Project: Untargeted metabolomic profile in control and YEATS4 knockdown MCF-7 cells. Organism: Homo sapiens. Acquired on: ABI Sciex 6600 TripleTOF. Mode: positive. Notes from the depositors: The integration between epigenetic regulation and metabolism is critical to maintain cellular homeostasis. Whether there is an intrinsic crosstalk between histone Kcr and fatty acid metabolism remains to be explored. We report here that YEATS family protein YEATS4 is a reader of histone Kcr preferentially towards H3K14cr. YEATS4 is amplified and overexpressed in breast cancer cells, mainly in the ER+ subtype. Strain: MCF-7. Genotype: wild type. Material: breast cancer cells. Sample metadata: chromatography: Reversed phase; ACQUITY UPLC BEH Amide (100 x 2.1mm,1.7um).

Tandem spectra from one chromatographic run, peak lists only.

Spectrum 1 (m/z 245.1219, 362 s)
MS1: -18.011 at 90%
242.241 (42), 228.106 (42), 227.110 (42), 185.033 (42), 174.137 (42), 174.013 (83), 164.793 (42), 152.035 (42), 142.036 (167), 132.069 (390), 124.013 (209), 116.075 (167), 114.035 (83), 102.973 (42), 96.046 (42), 87.018 (42), 86.061 (999), 84.047 (510), 82.006 (42), 80.057 (42), 70.068 (252), 68.052 (83), 64.950 (42), 58.070 (42), 56.053 (42), 46.025 (42), 44.907 (36), 41.041 (42)

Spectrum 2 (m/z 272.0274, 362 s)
220.076 (333), 213.094 (666), 197.987 (333), 192.031 (333), 185.100 (285), 184.118 (285), 183.863 (333), 181.996 (999), 179.971 (333), 178.992 (999), 169.003 (333), 168.012 (999), 166.990 (666), 165.993 (999), 152.082 (666), 150.950 (333), 141.103 (333), 139.019 (333), 137.882 (333), 127.009 (333), 118.128 (333), 110.057 (333), 97.065 (333), 84.083 (333), 83.062 (666), 75.028 (333), 70.069 (333), 48.999 (285)

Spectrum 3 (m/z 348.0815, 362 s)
330.095 (77), 317.079 (77), 313.294 (77), 305.861 (154), 294.071 (77), 289.881 (77), 287.145 (77), 279.723 (154), 244.049 (77), 242.028 (77), 220.930 (66), 220.047 (77), 216.057 (231), 207.030 (77), 201.130 (77), 188.067 (77), 187.059 (77), 184.067 (77), 182.076 (231), 181.066 (154), 174.018 (77), 170.028 (77), 137.101 (77), 136.064 (999), 129.043 (77), 116.037 (77), 98.988 (154), 84.024 (77)

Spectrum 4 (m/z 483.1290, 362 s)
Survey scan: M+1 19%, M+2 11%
483.131 (999), 480.485 (41), 444.673 (41), 423.086 (41), 363.086 (41), 341.080 (41), 337.108 (82), 336.994 (41), 328.033 (41), 324.398 (41), 319.262 (41), 308.075 (41), 296.087 (41), 280.092 (41), 274.818 (41), 240.091 (41), 221.030 (41), 214.133 (41), 191.047 (41), 182.079 (41), 171.959 (41), 163.151 (41), 156.871 (41), 147.083 (82), 132.013 (41), 130.053 (41), 104.108 (41), 68.984 (41)

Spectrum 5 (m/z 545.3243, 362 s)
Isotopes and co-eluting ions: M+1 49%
545.324 (999), 483.122 (293), 432.240 (195), 430.297 (390), 399.048 (195), 390.090 (195), 377.112 (195), 375.063 (98), 373.934 (98), 368.106 (195), 359.080 (98), 350.691 (98), 349.079 (98), 348.090 (98), 340.847 (98), 313.122 (98), 310.158 (98), 280.090 (98), 229.113 (98), 209.025 (195), 207.026 (195), 200.045 (293), 191.051 (98), 137.063 (195), 130.061 (98), 109.133 (98), 86.103 (98), 54.979 (98)

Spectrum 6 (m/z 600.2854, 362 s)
600.285 (999), 583.243 (163), 545.318 (488), 533.801 (163), 527.159 (325), 499.253 (163), 495.232 (488), 470.312 (163), 469.142 (163), 432.191 (163), 427.035 (163), 423.965 (163), 368.257 (139), 366.813 (163), 366.191 (325), 363.073 (139), 359.107 (163), 309.163 (488), 308.050 (163), 305.249 (163), 280.097 (488), 238.131 (163), 200.049 (325), 175.069 (325), 159.881 (163), 156.078 (163), 104.111 (325), 86.099 (163)

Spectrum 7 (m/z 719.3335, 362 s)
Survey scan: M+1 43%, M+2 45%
719.343 (999), 600.368 (999), 573.099 (999), 502.218 (999), 402.314 (500), 395.748 (500), 388.939 (500), 374.157 (999), 349.980 (999), 346.181 (500), 329.169 (500), 322.076 (500), 313.963 (500), 303.122 (500), 269.214 (500), 263.140 (500), 258.286 (500), 254.837 (500), 249.812 (500), 246.845 (500), 228.956 (500), 223.746 (500), 207.020 (500), 202.242 (500), 158.095 (500), 104.110 (500), 90.922 (500), 85.895 (500)

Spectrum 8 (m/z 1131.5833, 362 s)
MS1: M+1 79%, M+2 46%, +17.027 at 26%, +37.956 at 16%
1113.569 (313), 984.526 (850), 871.436 (999), 829.479 (313), 758.346 (470), 701.320 (313), 630.361 (470), 617.098 (157), 559.318 (157), 533.742 (157), 522.712 (157), 502.225 (157), 481.786 (157), 480.186 (157), 436.951 (157), 428.049 (157), 412.281 (157), 407.949 (157), 321.730 (157), 300.675 (157), 222.170 (157), 195.822 (157), 153.085 (157), 151.848 (157), 104.113 (157), 100.052 (157), 83.086 (157), 58.994 (157)

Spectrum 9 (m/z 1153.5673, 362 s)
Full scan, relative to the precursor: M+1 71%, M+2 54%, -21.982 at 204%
1131.599 (999), 984.552 (343), 871.436 (343), 705.360 (171), 701.301 (171), 682.005 (171), 677.095 (171), 621.760 (171), 600.602 (171), 599.752 (171), 579.137 (171), 573.025 (171), 551.089 (171), 546.878 (171), 537.893 (171), 495.526 (171), 414.990 (171), 340.826 (171), 329.985 (171), 309.737 (171), 308.178 (171), 301.014 (171), 295.954 (171), 236.775 (171), 188.938 (171), 183.113 (171), 180.907 (171), 88.973 (171)

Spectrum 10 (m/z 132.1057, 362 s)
98.054 (30), 97.072 (69), 96.088 (69), 94.071 (30), 90.058 (69), 87.961 (35), 87.084 (35), 86.065 (403), 84.054 (104), 79.059 (174), 77.040 (104), 74.996 (30), 73.069 (35), 72.059 (35), 70.073 (35), 69.072 (342), 68.051 (999), 67.054 (69), 64.073 (35), 62.933 (139), 58.066 (139), 55.056 (139), 45.034 (69), 44.050 (553), 43.031 (174), 42.032 (35), 41.040 (510), 40.909 (30)

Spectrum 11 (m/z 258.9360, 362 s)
185.082 (123), 184.080 (71), 167.072 (51), 166.067 (41), 126.006 (103), 125.004 (499), 105.113 (999), 104.110 (593), 98.986 (45), 87.102 (190), 86.098 (110), 72.077 (18), 71.074 (15), 61.085 (39), 60.082 (86), 45.035 (19)

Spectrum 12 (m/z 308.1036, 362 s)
187.028 (35), 185.082 (170), 184.084 (53), 167.072 (139), 166.067 (88), 162.024 (71), 144.018 (35), 142.045 (35), 126.003 (132), 125.004 (474), 105.113 (999), 104.110 (642), 98.985 (71), 88.023 (18), 87.105 (161), 86.100 (88), 84.050 (35), 82.067 (18), 80.953 (18), 76.024 (71), 72.079 (18), 71.074 (53), 70.064 (35), 61.087 (53), 60.079 (88), 59.036 (18), 57.014 (18), 55.055 (35)

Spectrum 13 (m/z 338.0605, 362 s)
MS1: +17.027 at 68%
320.109 (500), 204.975 (250), 203.990 (250), 202.984 (250), 192.045 (500), 191.002 (250), 186.980 (500), 184.080 (250), 182.890 (250), 178.053 (250), 174.016 (250), 165.025 (250), 163.980 (250), 154.090 (500), 152.972 (250), 150.012 (250), 131.054 (749), 130.055 (999), 128.026 (250), 113.033 (500), 104.110 (500), 91.997 (250), 86.098 (500), 85.043 (250), 84.046 (500), 78.987 (250), 53.982 (250), 43.019 (250)

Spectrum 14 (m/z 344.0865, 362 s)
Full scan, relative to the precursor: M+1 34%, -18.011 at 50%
327.091 (494), 285.005 (494), 282.687 (329), 266.997 (999), 247.132 (165), 245.125 (165), 228.975 (329), 222.946 (165), 210.972 (165), 210.105 (165), 184.946 (165), 174.993 (329), 169.138 (823), 150.012 (165), 148.067 (165), 130.057 (165), 123.035 (165), 122.067 (165), 120.086 (165), 104.115 (165), 98.986 (658), 89.065 (165), 88.032 (165), 86.904 (165), 86.098 (823), 72.086 (329), 70.068 (983), 59.042 (165)

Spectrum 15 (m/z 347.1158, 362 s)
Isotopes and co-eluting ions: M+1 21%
347.118 (75), 290.105 (75), 219.052 (38), 215.056 (331), 213.051 (38), 195.050 (38), 192.076 (38), 187.060 (151), 181.066 (999), 179.033 (38), 170.035 (38), 169.048 (75), 153.076 (75), 144.106 (75), 141.051 (38), 135.061 (75), 131.922 (38), 129.071 (38), 121.977 (38), 114.006 (38), 104.110 (75), 98.988 (75), 83.063 (75), 76.082 (38), 70.016 (38), 66.905 (38), 56.049 (38), 52.940 (38)

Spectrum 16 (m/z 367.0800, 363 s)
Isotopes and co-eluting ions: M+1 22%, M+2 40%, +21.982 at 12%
367.076 (283), 323.095 (425), 277.082 (283), 262.067 (283), 250.070 (283), 227.054 (283), 215.064 (283), 213.129 (709), 209.999 (283), 200.007 (283), 197.987 (283), 196.021 (709), 183.029 (283), 181.994 (999), 181.060 (283), 178.996 (425), 176.151 (425), 168.012 (918), 155.091 (283), 154.984 (283), 153.987 (142), 135.051 (142), 127.091 (283), 122.072 (142), 117.070 (142), 116.077 (142), 83.064 (283), 70.067 (567)

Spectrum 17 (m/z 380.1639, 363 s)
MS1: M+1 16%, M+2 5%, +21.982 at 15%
305.124 (218), 234.090 (999), 216.071 (150), 181.992 (112), 177.070 (75), 174.035 (37), 171.041 (37), 162.024 (720), 160.173 (37), 159.045 (37), 157.978 (37), 149.065 (37), 148.086 (112), 145.067 (37), 144.016 (150), 131.055 (503), 130.053 (508), 129.073 (112), 126.063 (37), 116.018 (187), 115.085 (37), 113.048 (75), 112.040 (75), 108.128 (37), 105.038 (37), 86.991 (75), 84.048 (112), 79.059 (75)

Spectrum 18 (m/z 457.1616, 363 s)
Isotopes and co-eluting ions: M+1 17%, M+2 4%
296.072 (25), 288.060 (25), 281.109 (25), 280.101 (999), 243.807 (25), 243.009 (25), 235.085 (25), 234.075 (51), 221.028 (470), 216.079 (25), 213.135 (25), 205.140 (25), 200.049 (127), 198.979 (138), 194.806 (25), 175.804 (25), 165.081 (25), 162.031 (25), 153.851 (25), 140.835 (25), 130.052 (25), 129.090 (25), 126.839 (25), 116.027 (25), 105.087 (25), 104.108 (391), 86.098 (102), 74.057 (25)

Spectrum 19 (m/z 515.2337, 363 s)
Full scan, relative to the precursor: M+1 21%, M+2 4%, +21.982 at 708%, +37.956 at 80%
515.236 (20), 258.121 (999), 104.110 (243)

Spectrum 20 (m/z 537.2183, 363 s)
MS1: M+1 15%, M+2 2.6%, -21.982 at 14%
537.218 (31), 280.104 (999), 221.028 (70), 104.111 (103)

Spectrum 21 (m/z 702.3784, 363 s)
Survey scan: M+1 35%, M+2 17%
537.218 (48), 280.104 (999), 221.026 (72), 104.111 (103)

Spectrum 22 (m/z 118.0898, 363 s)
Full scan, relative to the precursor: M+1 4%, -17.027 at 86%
118.091 (18), 101.071 (26), 83.053 (35), 72.083 (49), 59.049 (255), 58.067 (403), 57.035 (35), 56.053 (396), 55.056 (999), 53.043 (35), 45.034 (18), 44.053 (26), 43.020 (66), 41.042 (44)

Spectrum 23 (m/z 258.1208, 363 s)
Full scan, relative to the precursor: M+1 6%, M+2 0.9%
184.080 (216), 166.069 (126), 125.004 (759), 104.115 (999), 98.988 (44), 86.099 (522), 71.075 (37), 60.083 (153), 45.035 (16)

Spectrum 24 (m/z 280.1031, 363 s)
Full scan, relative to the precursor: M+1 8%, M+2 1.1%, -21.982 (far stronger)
221.026 (530), 184.082 (67), 176.999 (11), 166.067 (53), 125.004 (189), 104.110 (999), 98.988 (20), 86.099 (274), 71.075 (23), 60.082 (60)

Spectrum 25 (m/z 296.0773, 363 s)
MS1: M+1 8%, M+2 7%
237.002 (56), 221.028 (422), 162.947 (11), 149.029 (15), 104.110 (999), 86.098 (286), 76.024 (15), 71.074 (23), 60.083 (29)

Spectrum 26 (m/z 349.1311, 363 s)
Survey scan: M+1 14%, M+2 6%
291.083 (73), 257.070 (36), 245.064 (229), 229.071 (59), 227.057 (119), 215.051 (29), 199.060 (99), 188.040 (36), 179.054 (77), 171.081 (999), 170.033 (451), 162.026 (98), 154.055 (95), 153.069 (86), 144.015 (29), 142.035 (932), 130.052 (521), 126.059 (62), 125.071 (29), 116.018 (68), 114.041 (46), 104.105 (89), 102.055 (22), 98.061 (29), 84.046 (848), 80.050 (29), 76.023 (337), 58.998 (48)

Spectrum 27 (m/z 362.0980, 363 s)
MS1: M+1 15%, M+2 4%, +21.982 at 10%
362.096 (435), 344.084 (473), 303.024 (27), 285.008 (493), 280.104 (46), 267.002 (272), 266.107 (282), 254.996 (40), 236.092 (23), 228.979 (233), 221.022 (110), 207.026 (40), 184.977 (32), 184.080 (209), 179.022 (145), 170.029 (19), 166.065 (220), 142.038 (32), 135.015 (64), 125.004 (207), 122.996 (50), 105.114 (27), 104.110 (304), 86.098 (999), 71.074 (109), 60.081 (132), 57.036 (19), 56.048 (19)

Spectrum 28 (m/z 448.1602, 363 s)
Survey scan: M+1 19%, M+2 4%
362.098 (76), 344.095 (177), 285.008 (75), 280.099 (999), 267.002 (36), 266.105 (95), 228.981 (36), 221.030 (433), 198.981 (24), 191.045 (48), 184.948 (12), 184.082 (36), 179.030 (24), 176.997 (12), 166.065 (60), 165.101 (12), 147.092 (12), 135.012 (24), 129.095 (12), 125.002 (36), 104.108 (392), 98.988 (24), 86.099 (125), 85.103 (12), 71.074 (24), 63.926 (24), 60.082 (24), 42.961 (12)

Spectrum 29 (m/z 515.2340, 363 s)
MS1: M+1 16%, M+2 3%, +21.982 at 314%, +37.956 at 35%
515.236 (12), 258.121 (999), 104.111 (224)

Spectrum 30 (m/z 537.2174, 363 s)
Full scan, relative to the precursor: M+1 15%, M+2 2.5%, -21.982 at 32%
537.218 (39), 280.104 (999), 258.121 (35), 221.028 (87), 104.111 (124)

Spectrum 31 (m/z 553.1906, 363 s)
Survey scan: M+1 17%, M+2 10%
537.209 (24), 296.079 (999), 280.108 (286), 237.004 (81), 221.028 (35), 104.110 (135), 86.098 (11)

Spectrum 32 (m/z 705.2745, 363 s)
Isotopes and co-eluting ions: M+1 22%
705.277 (585), 646.196 (16), 616.197 (16), 559.198 (24), 553.209 (16), 545.192 (77), 537.222 (542), 500.138 (16), 456.099 (43), 448.156 (863), 361.224 (66), 296.079 (999), 280.104 (539), 272.133 (16), 237.002 (82), 221.026 (32), 207.216 (16), 104.110 (214), 86.096 (32)

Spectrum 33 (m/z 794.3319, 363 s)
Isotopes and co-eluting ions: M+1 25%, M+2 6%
794.333 (999), 537.218 (785), 361.227 (14), 280.104 (80), 104.110 (24)

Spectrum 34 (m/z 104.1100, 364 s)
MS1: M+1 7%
104.108 (151), 80.902 (26), 80.063 (26), 73.012 (26), 71.023 (26), 70.066 (26), 69.046 (26), 68.895 (26), 64.957 (26), 61.899 (26), 60.961 (30), 60.083 (999), 59.901 (30), 59.075 (91), 58.067 (919), 57.892 (26), 56.049 (60), 54.002 (26), 52.896 (26), 49.895 (26), 48.911 (26), 47.973 (26), 45.035 (595), 44.906 (30), 44.051 (361), 43.021 (91), 42.034 (26), 41.040 (26)

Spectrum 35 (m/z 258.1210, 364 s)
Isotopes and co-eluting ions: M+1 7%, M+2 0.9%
184.082 (262), 166.069 (149), 125.004 (776), 104.118 (999), 98.988 (57), 86.099 (557), 71.075 (44), 60.083 (175), 45.035 (19)

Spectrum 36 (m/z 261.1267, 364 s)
184.080 (159), 166.069 (106), 125.005 (410), 105.113 (17), 104.110 (999), 98.986 (44), 86.099 (364), 71.075 (35), 60.083 (133)

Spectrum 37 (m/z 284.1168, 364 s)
284.114 (154), 266.105 (278), 236.090 (56), 225.041 (98), 210.075 (35), 207.024 (167), 185.078 (21), 184.078 (242), 181.013 (28), 169.016 (14), 166.065 (437), 150.999 (46), 142.117 (21), 125.004 (801), 107.118 (14), 106.118 (14), 105.116 (14), 104.108 (172), 101.041 (374), 100.026 (14), 98.989 (35), 87.105 (21), 86.099 (999), 71.074 (81), 70.067 (21), 60.082 (96), 57.036 (21), 56.048 (14)

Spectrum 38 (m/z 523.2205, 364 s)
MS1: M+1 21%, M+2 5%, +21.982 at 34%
523.213 (853), 464.139 (561), 405.061 (37), 369.207 (153), 355.203 (37), 310.135 (999), 284.121 (37), 280.101 (24), 272.141 (24), 266.109 (278), 265.122 (49), 259.125 (37), 258.130 (37), 240.108 (218), 207.026 (37), 204.151 (24), 186.141 (24), 184.084 (24), 166.071 (49), 144.053 (24), 124.999 (24), 123.072 (37), 122.076 (37), 104.111 (220), 101.041 (37), 86.100 (140), 72.082 (24), 71.074 (37)

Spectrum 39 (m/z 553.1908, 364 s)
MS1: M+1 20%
296.077 (999), 237.000 (58), 104.110 (109)

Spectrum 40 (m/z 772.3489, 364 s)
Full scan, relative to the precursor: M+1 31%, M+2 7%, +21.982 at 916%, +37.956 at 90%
515.233 (999), 296.079 (67), 258.121 (121), 104.108 (13)

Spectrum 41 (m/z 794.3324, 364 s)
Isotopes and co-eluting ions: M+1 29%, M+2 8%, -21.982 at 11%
794.330 (999), 537.219 (849), 515.236 (19), 361.225 (12), 280.104 (83), 104.110 (24)

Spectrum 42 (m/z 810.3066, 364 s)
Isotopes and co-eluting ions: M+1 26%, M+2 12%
810.304 (415), 794.333 (733), 553.196 (999), 537.219 (679), 361.219 (33), 296.077 (327), 280.104 (61), 104.113 (30)

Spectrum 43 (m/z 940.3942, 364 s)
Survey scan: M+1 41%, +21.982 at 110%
940.392 (249), 810.312 (236), 802.315 (28), 794.318 (999), 791.773 (18), 735.253 (84), 683.260 (49), 553.193 (558), 537.225 (28), 361.227 (18), 296.079 (275), 258.123 (18), 104.108 (28)

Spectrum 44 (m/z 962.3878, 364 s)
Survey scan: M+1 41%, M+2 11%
962.387 (999), 959.385 (21), 940.418 (41), 816.292 (21), 802.299 (41), 794.326 (288), 735.246 (21), 705.270 (543), 628.898 (21), 545.183 (21), 537.228 (81), 493.139 (10), 488.117 (10), 448.159 (21), 407.673 (10), 396.343 (10), 361.222 (31), 342.127 (10), 310.908 (10), 282.808 (10), 280.111 (31), 279.751 (10), 246.865 (10), 213.788 (10), 148.188 (10), 137.119 (10), 119.038 (10), 104.113 (21)

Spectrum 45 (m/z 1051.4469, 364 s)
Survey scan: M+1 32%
1051.448 (999), 794.330 (489), 537.212 (14)

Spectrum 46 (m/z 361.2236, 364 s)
344.142 (21), 343.095 (103), 291.997 (21), 284.019 (109), 280.111 (42), 266.009 (85), 265.122 (52), 254.006 (42), 227.987 (42), 221.028 (52), 206.031 (31), 184.979 (31), 184.082 (71), 178.021 (31), 177.201 (10), 166.071 (52), 165.060 (10), 151.950 (10), 149.971 (10), 148.014 (10), 135.015 (31), 125.005 (31), 122.000 (21), 105.116 (21), 104.110 (999), 86.099 (345), 71.076 (31), 60.082 (78)

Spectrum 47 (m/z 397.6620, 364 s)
361.104 (45), 343.095 (68), 304.037 (45), 284.017 (45), 280.090 (68), 265.008 (23), 261.896 (23), 259.120 (23), 258.114 (139), 244.965 (23), 240.106 (45), 238.979 (23), 232.084 (45), 226.940 (23), 221.032 (45), 199.051 (23), 195.068 (23), 184.072 (23), 166.063 (45), 160.180 (23), 125.005 (45), 120.071 (23), 119.957 (23), 105.116 (45), 104.110 (999), 86.098 (91), 72.082 (45), 60.080 (23)

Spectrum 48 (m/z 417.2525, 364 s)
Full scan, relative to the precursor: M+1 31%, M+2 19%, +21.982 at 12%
308.850 (15), 281.097 (15), 240.106 (15), 221.028 (15), 160.139 (999), 104.110 (52), 101.061 (29), 60.083 (37)

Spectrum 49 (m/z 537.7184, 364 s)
281.107 (293), 280.104 (999), 222.032 (15), 221.028 (184), 105.114 (25), 104.110 (208), 86.099 (17)

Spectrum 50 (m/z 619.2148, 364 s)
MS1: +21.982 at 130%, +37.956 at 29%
601.219 (34), 538.219 (104), 537.238 (65), 523.223 (390), 500.138 (25), 464.148 (81), 463.146 (17), 456.090 (34), 451.076 (17), 450.089 (17), 369.225 (25), 362.227 (17), 362.099 (195), 361.225 (25), 344.090 (72), 310.135 (120), 282.203 (17), 281.109 (463), 280.099 (999), 266.112 (25), 259.125 (17), 258.119 (194), 222.036 (17), 221.024 (186), 184.082 (17), 105.116 (34), 104.111 (329), 86.100 (17)

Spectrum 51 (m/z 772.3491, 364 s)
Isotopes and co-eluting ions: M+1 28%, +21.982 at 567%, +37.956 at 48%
515.236 (999), 258.121 (109), 104.113 (11)
